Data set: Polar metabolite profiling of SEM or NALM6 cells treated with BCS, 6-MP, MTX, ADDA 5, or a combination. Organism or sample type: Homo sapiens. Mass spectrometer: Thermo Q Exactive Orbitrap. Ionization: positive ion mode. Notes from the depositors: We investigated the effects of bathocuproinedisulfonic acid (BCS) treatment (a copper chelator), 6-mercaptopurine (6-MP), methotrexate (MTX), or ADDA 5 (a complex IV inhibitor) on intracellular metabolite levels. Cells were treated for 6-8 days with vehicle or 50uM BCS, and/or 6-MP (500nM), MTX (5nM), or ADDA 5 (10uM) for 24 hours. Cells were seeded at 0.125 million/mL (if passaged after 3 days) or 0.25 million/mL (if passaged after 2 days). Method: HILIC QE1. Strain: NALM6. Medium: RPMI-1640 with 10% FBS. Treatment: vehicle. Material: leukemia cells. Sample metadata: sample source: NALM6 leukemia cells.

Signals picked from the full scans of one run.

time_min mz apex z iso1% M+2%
6.34 221.113 8.2e5 - - -
6.34 233.065 7.9e5 - - -
6.34 161.092 6.1e5 - - -
6.34 395.129 5.7e5 - - -
6.34 215.102 5.3e5 - - -
6.34 124.099 5.2e5 - - -
6.34 143.081 5.0e5 - - -
6.34 116.066 3.9e5 - - -
6.34 341.097 3.8e5 - - -
6.34 165.065 3.3e5 - - -
6.34 375.103 3.2e5 - - -
6.34 255.061 2.7e5 - - -
6.34 182.092 2.5e5 - - -
6.34 289.055 2.4e5 - - -
6.34 197.092 2.2e5 - - -
6.34 188.091 1.8e5 - - -
6.34 400.080 1.7e5 - - -
6.34 303.118 1.7e5 - - -
6.34 253.081 1.4e5 - - -
6.37 195.076 7.8e5 - - -
6.37 346.124 2.1e5 - - -
6.37 202.108 2.1e5 - - -
6.37 194.092 1.9e5 - - -
6.37 474.063 1.7e5 - - -
6.37 572.117 1.5e5 - - -
6.37 139.086 1.3e5 - - -
6.39 201.050 8.1e5 - - -
6.39 215.055 6.5e5 - - -
6.39 158.064 5.0e5 - - -
6.39 279.058 4.8e5 - - -
6.39 142.095 3.6e5 - - -
6.39 177.065 3.3e5 - - -
6.39 317.047 3.2e5 - - -
6.39 148.087 2.2e5 - - -
6.39 181.060 2.2e5 - - -
6.39 454.177 2.0e5 - - -
6.39 539.999 2.0e5 - - -
6.39 118.050 2.0e5 - - -
6.39 206.066 2.0e5 - - -
6.39 285.107 1.7e5 - - -
6.39 349.123 1.7e5 - - -
6.39 394.145 1.7e5 - - -
6.39 90.091 1.6e5 - - -
6.39 325.102 1.6e5 - - -
6.39 268.092 1.5e5 - - -
6.39 370.124 1.5e5 - - -
6.42 111.066 8.7e5 - - -
6.42 72.068 5.3e5 - - -
6.42 169.060 4.6e5 - - -
6.42 166.108 3.9e5 - - -
6.45 431.093 9.4e5 - - -
6.45 188.101 8.8e5 - - -
6.45 115.039 7.8e5 - - -
6.45 319.065 6.5e5 - - -
6.45 130.067 6.3e5 - - -
6.45 316.066 6.2e5 - - -
6.45 296.097 5.3e5 - - -
6.45 156.065 5.0e5 - - -
6.45 690.015 4.7e5 - - -
6.45 109.039 4.6e5 - - -
6.45 506.256 4.1e5 - - -
6.45 403.098 4.1e5 - - -
6.45 206.102 4.1e5 - - -
6.45 176.091 3.9e5 - - -
6.45 319.113 3.9e5 - - -
6.45 539.006 3.9e5 - - -
6.45 124.100 3.8e5 - - -
6.45 197.044 3.7e5 - - -
6.45 227.055 3.4e5 - - -
6.45 414.096 3.3e5 - - -
6.45 113.034 3.3e5 - - -
6.45 379.106 3.2e5 - - -
6.45 362.108 3.0e5 - - -
6.45 269.076 2.3e5 - - -
6.45 401.118 2.2e5 - - -
6.45 143.045 2.1e5 - - -
6.45 128.070 2.0e5 - - -
6.45 190.107 1.9e5 - - -
6.45 185.044 1.8e5 - - -
6.45 379.143 1.7e5 - - -
6.45 95.060 1.7e5 - - -
6.45 231.061 1.7e5 - - -
6.45 143.034 1.7e5 - - -
6.45 322.103 1.5e5 - - -
6.47 123.044 7.2e5 - - -
6.47 359.108 6.9e5 - - -
6.47 261.060 5.2e5 - - -
6.47 380.167 5.2e5 - - -
6.47 393.038 5.2e5 - - -
6.47 156.074 5.1e5 - - -
6.47 321.129 4.5e5 - - -
6.47 127.076 4.5e5 - - -
6.47 119.049 4.5e5 - - -
6.47 257.090 3.9e5 - - -
6.47 168.065 3.7e5 - - -
6.47 396.198 3.2e5 - - -
6.47 722.509 3.0e5 - - -
6.47 461.358 3.0e5 - - -
6.47 193.090 2.7e5 - - -
6.47 318.118 2.7e5 - - -
6.47 345.129 2.6e5 - - -
6.47 279.070 2.4e5 - - -
6.47 316.113 2.4e5 - - -
6.47 146.980 2.4e5 - - -
6.47 417.076 2.3e5 - - -
6.47 461.206 2.3e5 - - -
6.47 273.107 2.2e5 - - -
6.47 255.097 2.1e5 - - -
6.47 302.086 1.9e5 - - -
6.47 173.081 1.9e5 - - -
6.47 112.075 1.8e5 - - -
6.47 522.251 1.7e5 - - -
6.47 342.129 1.6e5 - - -
6.47 170.044 1.5e5 - - -
6.47 150.102 1.4e5 - - -
6.47 378.102 1.3e5 - - -
6.50 147.044 3.9e5 - - -
6.50 198.088 1.8e5 - - -
6.50 209.044 1.8e5 - - -
6.50 194.045 1.7e5 - - -
6.53 153.066 8.3e5 - - -
6.53 285.058 7.2e5 - - -
6.53 175.071 6.4e5 - - -
6.53 244.129 3.3e5 - - -
6.53 121.076 2.4e5 - - -
6.53 246.097 2.3e5 - - -
6.53 208.103 2.1e5 - - -
6.53 239.148 1.9e5 - - -
6.53 251.185 1.8e5 - - -
6.55 142.050 8.2e5 - - -
6.55 292.113 4.4e5 - - -
6.55 148.097 3.4e5 - - -
6.55 244.190 3.2e5 - - -
6.55 455.072 3.0e5 - - -
6.55 126.055 2.7e5 - - -
6.55 122.071 2.4e5 - - -
6.55 371.072 2.2e5 - - -
6.55 327.103 2.1e5 - - -
6.55 119.081 1.8e5 - - -
6.55 348.103 1.3e5 - - -
6.55 135.080 1.1e5 - - -
6.58 786.600 8.0e5 - - -
6.58 174.076 7.9e5 - - -
6.58 333.129 4.6e5 - - -
6.58 246.060 3.8e5 - - -
6.58 732.552 3.5e5 - - -
6.58 213.123 2.4e5 - - -
6.58 288.071 2.3e5 - - -
6.58 118.065 2.0e5 - - -
6.58 413.065 1.9e5 - - -
6.58 151.086 1.8e5 - - -
6.58 285.107 1.7e5 - - -
6.58 334.076 1.7e5 - - -
6.58 308.087 1.6e5 - - -
6.61 184.060 8.4e5 - - -
6.61 144.982 5.0e5 - - -
6.61 397.069 3.3e5 - - -
6.61 202.118 3.0e5 - - -
6.61 225.071 2.6e5 - - -
6.61 285.071 2.4e5 - - -
6.61 140.034 2.3e5 - - -
6.61 139.074 2.1e5 - - -
6.61 223.100 1.9e5 - - -
6.61 444.124 1.8e5 - - -
6.61 352.320 1.6e5 - - -
6.61 139.119 1.5e5 - - -
6.61 152.070 1.3e5 - - -
6.63 208.045 9.1e5 - - -
6.63 190.034 8.2e5 - - -
6.63 321.092 6.5e5 - - -
6.63 150.076 5.6e5 - - -
6.63 132.065 4.5e5 - - -
6.63 291.118 4.4e5 - - -
6.63 171.040 3.5e5 - - -
6.63 385.127 2.6e5 - - -
6.63 308.097 2.0e5 - - -
6.63 235.100 2.0e5 - - -
6.63 307.065 2.0e5 - - -
6.63 162.039 1.6e5 - - -
6.63 277.074 1.6e5 - - -
6.63 345.092 1.5e5 - - -
6.63 265.103 1.4e5 - - -
6.66 124.094 5.9e5 - - -
6.66 247.128 3.0e5 - - -
6.69 179.092 6.3e5 - - -
6.69 167.092 3.4e5 - - -
6.71 417.113 7.1e5 - - -
6.71 186.076 6.2e5 - - -
6.71 330.064 5.8e5 - - -
6.71 236.014 4.3e5 - - -
6.71 160.060 3.8e5 - - -
6.71 346.087 3.6e5 - - -
6.71 406.097 3.5e5 - - -
6.71 746.604 2.8e5 - - -
6.71 367.017 2.8e5 - - -
6.71 379.086 2.7e5 - - -
6.71 399.103 2.6e5 - - -
6.71 219.056 2.1e5 - - -
6.71 344.058 2.0e5 - - -
6.71 350.156 1.8e5 - - -
6.71 680.479 1.8e5 - - -
6.71 412.389 1.7e5 - - -
6.71 378.169 1.5e5 - - -
6.74 376.134 8.1e5 - - -
6.74 292.113 7.8e5 - - -
6.74 256.045 7.4e5 - - -
6.74 88.112 5.5e5 - - -
6.74 348.092 4.2e5 - - -
6.74 315.081 4.1e5 - - -
6.74 242.065 3.5e5 - - -
6.74 154.043 3.4e5 - - -
6.74 301.102 2.3e5 - - -
6.74 344.097 2.1e5 - - -
6.74 268.129 1.7e5 - - -
6.74 346.124 1.5e5 - - -
6.74 112.087 1.5e5 - - -
6.74 335.108 1.5e5 - - -
6.74 330.129 1.4e5 - - -
6.80 199.107 1.6e5 - - -
6.82 75.055 5.2e5 - - -
6.82 279.090 2.8e5 - - -
6.82 243.047 1.9e5 - - -
6.82 135.080 1.2e5 - - -
6.85 124.097 2.3e5 - - -
6.88 810.132 3.9e5 - - -
6.88 203.055 2.2e5 - - -
6.90 203.076 3.0e5 - - -
6.90 264.107 2.2e5 - - -
6.90 413.021 1.9e5 - - -
6.90 445.177 1.3e5 - - -
6.93 204.086 8.6e5 - - -
6.93 89.034 5.2e5 - - -
6.93 149.034 3.7e5 - - -
6.93 109.039 3.2e5 - - -
6.93 368.108 2.5e5 - - -
6.93 180.065 2.3e5 - - -
6.93 124.073 1.6e5 - - -
6.93 312.126 1.4e5 - - -
6.96 230.065 8.6e5 - - -
6.96 168.076 8.4e5 - - -
6.96 122.081 7.8e5 - - -
6.96 123.055 7.7e5 - - -
6.96 761.588 7.3e5 - - -
6.96 235.092 6.7e5 - - -
6.96 269.039 4.9e5 - - -
6.96 290.086 4.6e5 - - -
6.96 426.096 3.4e5 - - -
6.96 216.050 3.0e5 - - -
6.96 459.171 2.9e5 - - -
6.96 333.092 2.7e5 - - -
6.96 163.071 2.5e5 - - -
6.96 204.063 2.5e5 - - -
6.96 406.070 2.2e5 - - -
6.96 220.100 1.9e5 - - -
6.96 356.167 1.8e5 - - -
6.96 306.118 1.7e5 - - -
6.96 150.055 1.7e5 - - -
6.96 663.452 1.7e5 - - -
6.96 195.037 1.7e5 - - -
6.96 245.113 1.7e5 - - -
6.96 246.001 1.6e5 - - -
6.96 419.113 1.6e5 - - -
6.96 186.052 1.6e5 - - -
6.96 379.134 1.6e5 - - -
6.96 330.081 1.5e5 - - -
6.96 442.108 1.4e5 - - -
6.96 140.070 1.4e5 - - -
6.96 502.242 1.3e5 - - -
6.98 262.092 9.1e5 - - -
6.98 171.112 8.8e5 - - -
6.98 164.055 8.7e5 - - -
6.98 144.065 8.4e5 - - -
6.98 252.107 8.3e5 - - -
6.98 294.081 8.2e5 - - -
6.98 260.076 7.0e5 - - -
6.98 226.180 6.7e5 - - -
6.98 88.076 6.5e5 - - -
6.98 190.071 6.3e5 - - -
6.98 788.615 5.8e5 1 48 -
6.98 666.131 5.3e5 1 23 -
6.98 264.071 5.3e5 - - -
6.98 146.044 5.3e5 - - -
6.98 159.076 4.8e5 - - -
6.98 313.102 4.7e5 - - -
6.98 295.113 4.1e5 - - -
6.98 353.043 3.9e5 - - -
6.98 787.603 3.7e5 - - -
6.98 315.118 3.6e5 - - -
6.98 320.097 3.5e5 - - -
6.98 150.066 3.5e5 - - -
6.98 244.081 3.3e5 - - -
6.98 236.076 3.2e5 - - -
6.98 298.093 3.0e5 - - -
6.98 305.134 2.9e5 - - -
6.98 294.116 2.8e5 - - -
6.98 279.118 2.7e5 - - -
6.98 407.021 2.5e5 - - -
6.98 318.092 2.5e5 - - -
6.98 225.086 2.5e5 - - -
6.98 322.113 2.4e5 - - -
6.98 431.112 2.4e5 - - -
6.98 373.123 2.3e5 - - -
6.98 305.001 2.3e5 - - -
6.98 297.069 2.2e5 - - -
6.98 349.087 2.0e5 - - -
6.98 364.123 1.5e5 - - -
6.98 151.050 1.4e5 - - -
6.98 160.096 1.3e5 - - -
6.98 168.011 1.1e5 - - -
7.01 146.081 3.0e5 - - -
7.01 129.066 2.0e5 - - -
7.01 456.070 1.8e5 - - -
7.01 372.139 1.6e5 - - -
7.01 117.066 1.6e5 - - -
7.01 239.148 1.4e5 - - -
7.01 548.228 1.4e5 - - -
7.01 202.180 1.4e5 - - -
7.01 522.251 1.4e5 - - -
7.01 388.134 1.3e5 - - -
7.04 72.068 5.5e5 - - -
7.04 104.070 3.8e5 - - -
7.04 330.129 1.7e5 - - -
7.06 377.118 7.7e5 - - -
7.06 82.052 5.7e5 - - -
7.06 326.088 4.9e5 - - -
7.06 395.054 3.5e5 - - -
7.06 374.118 3.3e5 - - -
7.06 269.076 3.2e5 - - -
7.06 181.060 2.8e5 - - -
7.06 334.113 2.7e5 - - -
7.06 331.044 2.5e5 - - -
7.06 292.066 2.5e5 - - -
7.06 332.060 2.4e5 - - -
7.06 209.003 2.3e5 - - -
7.06 267.083 2.2e5 - - -
7.06 253.118 2.2e5 - - -
7.06 403.117 1.8e5 - - -
7.06 316.102 1.8e5 - - -
7.06 150.127 1.6e5 - - -
7.06 177.087 1.5e5 - - -
7.06 190.107 1.4e5 - - -
7.06 287.123 1.4e5 - - -
7.06 236.149 1.4e5 - - -
7.06 197.055 1.3e5 - - -
7.06 185.111 1.2e5 - - -
7.09 463.119 4.7e5 - - -
7.09 237.108 3.2e5 - - -
7.09 176.055 1.8e5 - - -
7.12 452.090 1.3e5 - - -
7.12 244.092 1.0e5 - - -
7.14 410.082 4.5e5 - - -
7.14 311.087 1.7e5 - - -
7.17 276.107 1.0e5 - - -
7.20 218.085 2.1e5 - - -
7.20 262.103 1.8e5 - - -
7.20 332.108 1.5e5 - - -
7.22 248.123 2.1e5 - - -
7.22 126.066 1.3e5 - - -
7.22 206.056 1.2e5 - - -
7.22 138.091 1.1e5 - - -
7.25 224.066 3.8e5 - - -
7.25 349.076 2.7e5 - - -
7.25 254.077 1.6e5 - - -
7.25 161.082 1.4e5 - - -
7.25 162.055 1.3e5 - - -
7.25 378.169 1.2e5 - - -
7.28 76.039 4.3e5 - - -
7.28 85.076 2.1e5 - - -
7.30 153.077 9.2e5 - - -
7.30 272.087 7.6e5 - - -
7.30 319.124 4.6e5 - - -
7.30 139.073 2.8e5 - - -
7.30 197.103 1.2e5 - - -
7.30 85.028 9.5e4 - - -
7.33 513.146 2.6e5 - - -
7.33 360.075 1.9e5 - - -
7.33 294.069 1.6e5 - - -
7.33 282.117 1.5e5 - - -
7.36 146.980 1.4e5 - - -
7.38 381.053 2.5e5 - - -
7.38 100.039 1.6e5 - - -
7.38 342.082 1.3e5 - - -
7.38 124.098 1.2e5 - - -
7.41 277.102 7.3e5 - - -
7.41 265.102 4.6e5 - - -
7.41 273.071 4.0e5 - - -
7.41 261.071 3.6e5 - - -
7.41 433.108 3.6e5 - - -
7.41 314.097 3.2e5 - - -
7.41 218.065 2.8e5 - - -
7.41 227.102 2.6e5 - - -
7.41 243.061 2.3e5 - - -
7.41 223.092 2.3e5 - - -
7.41 118.050 2.3e5 - - -
7.41 381.039 2.2e5 - - -
7.41 258.080 2.0e5 - - -
7.41 401.214 1.6e5 - - -
7.41 346.124 1.5e5 - - -
7.41 286.055 1.5e5 - - -
7.41 323.080 1.4e5 - - -
